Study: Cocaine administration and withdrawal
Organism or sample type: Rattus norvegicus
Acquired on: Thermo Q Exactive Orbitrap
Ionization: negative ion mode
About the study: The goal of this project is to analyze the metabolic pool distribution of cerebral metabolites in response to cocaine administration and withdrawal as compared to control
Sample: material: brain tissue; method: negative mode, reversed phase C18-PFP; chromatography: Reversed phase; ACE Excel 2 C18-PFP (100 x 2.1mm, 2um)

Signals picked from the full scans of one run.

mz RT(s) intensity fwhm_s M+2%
910.1 176 9.2e3 2 -
781.7 176 8.8e3 1 -
909.1 176 8.5e3 3 -
699.4 176 7.6e3 3 -
600.4 176 6.9e3 3 -
931.2 176 6.6e3 2 -
775.9 176 6.3e3 2 -
805.0 176 6.1e3 4 -
178.1 176 6.1e3 3 -
900.1 176 3.3e4 2 20
731.9 176 2.7e4 2 -
270.1 176 2.5e4 3 -
848.9 176 1.5e4 3 -
785.3 176 1.5e4 2 -
923.4 176 9.2e3 4 -
635.2 176 8.3e3 3 -
466.2 176 8.0e3 2 -
585.2 176 7.2e3 4 -
920.0 176 7.1e3 2 -
831.2 176 6.6e3 2 -
610.2 176 6.2e3 5 -
966.0 176 6.1e3 6 -
477.4 176 5.6e3 3 -
281.2 176 5.6e3 2 -
628.1 177 1.0e4 2 -
293.3 177 8.4e3 2 -
731.4 177 7.1e3 5 -
630.2 177 5.9e3 1 -
338.2 177 5.7e3 3 -
653.9 177 5.6e3 1 -
272.1 177 7.9e3 4 -
897.0 177 6.7e3 2 -
834.9 177 6.3e3 4 -
991.1 177 2.9e4 3 22
888.4 177 1.5e4 4 -
989.9 177 6.5e3 2 -
690.8 177 5.9e3 5 -
660.4 178 7.1e3 5 -
991.5 178 2.4e4 2 -
764.6 178 1.4e4 3 -
603.9 178 1.1e4 2 -
559.3 178 1.0e4 2 -
458.0 178 9.5e3 4 -
384.0 178 7.0e3 3 -
382.0 179 1.9e4 4 -
241.1 179 1.7e4 4 -
601.9 179 1.4e4 2 -
767.0 179 8.3e3 3 -
882.4 179 7.3e3 2 -
713.6 179 6.9e3 2 -
460.1 179 6.7e3 3 -
882.8 179 8.7e3 4 -
667.1 179 8.7e3 2 -
765.3 179 6.3e3 5 -
642.4 180 1.5e4 2 -
704.9 180 2.8e4 2 -
737.9 180 2.7e4 2 19
759.2 180 1.1e4 3 -
758.2 180 9.5e3 3 -
893.2 180 9.1e3 2 -
735.3 180 8.5e3 2 -
411.3 180 8.2e3 3 -
836.2 180 7.6e3 3 -
848.4 180 7.5e3 5 -
574.1 180 6.8e3 4 -
775.2 181 1.7e4 2 -
287.1 181 1.6e4 2 -
753.9 181 1.6e4 2 -
271.2 181 1.1e4 2 -
850.0 181 7.2e3 4 -
892.5 181 6.6e3 3 -
242.2 181 6.5e3 5 -
773.1 181 3.4e4 3 -
770.4 181 2.8e4 2 -
377.2 181 2.4e4 2 -
726.1 181 1.9e4 2 -
903.6 181 1.3e4 2 -
350.1 182 2.9e4 2 10
397.1 182 1.6e4 3 -
795.1 182 1.3e4 3 -
338.3 182 1.2e4 3 -
846.9 182 9.1e3 3 -
961.2 182 7.7e3 2 -
472.2 182 7.4e3 3 -
465.2 182 9.4e3 2 -
921.2 182 6.3e3 4 -
253.2 183 1.2e4 2 -
820.9 183 7.1e3 5 -
713.4 183 1.2e4 2 -
507.3 184 8.6e3 3 -
880.8 184 2.6e4 3 -
373.0 184 2.4e4 3 -
241.1 184 1.3e4 2 -
314.2 184 1.3e4 2 -
891.5 184 1.1e4 4 -
880.3 185 3.4e4 3 -
970.1 185 3.2e4 2 -
283.1 185 3.0e4 2 14
981.3 185 2.0e4 3 -
471.2 185 1.9e4 2 -
